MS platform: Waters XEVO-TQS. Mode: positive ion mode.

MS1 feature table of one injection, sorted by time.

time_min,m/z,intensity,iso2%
0.26,140.777,4.8e6,-
0.32,346.086,4.2e6,-
0.42,227.142,4.4e6,-
0.42,367.596,4.1e6,-
0.47,228.294,4.1e6,-
0.47,140.713,3.6e6,-
0.53,304.924,4.9e6,-
0.58,304.860,5.3e6,-
0.58,368.172,4.7e6,-
0.63,202.878,5.4e6,-
0.69,209.984,5.8e6,-
0.69,123.683,4.7e6,-
0.74,145.259,4.4e6,-
0.74,139.049,4.0e6,-
0.79,144.555,6.1e6,-
0.79,121.890,5.0e6,-
0.79,199.805,4.8e6,-
1.11,183.480,5.7e6,-
1.11,223.237,4.6e6,-
1.16,224.837,6.3e6,-
1.16,251.917,5.8e6,-
1.16,222.596,5.5e6,-
1.16,225.029,5.3e6,-
1.16,225.093,5.0e6,-
1.16,225.221,5.0e6,-
1.16,208.128,5.0e6,-
1.16,367.852,4.9e6,-
1.16,186.745,4.3e6,-
1.16,185.593,4.3e6,-
1.16,228.166,4.1e6,-
1.16,185.336,4.1e6,-
1.16,278.805,4.0e6,-
1.16,321.824,3.8e6,-
1.21,226.950,5.8e6,-
1.21,201.790,5.8e6,-
1.21,165.234,5.8e6,-
1.21,186.233,5.5e6,-
1.21,214.978,5.4e6,-
1.21,185.721,5.4e6,-
1.21,228.102,5.3e6,-
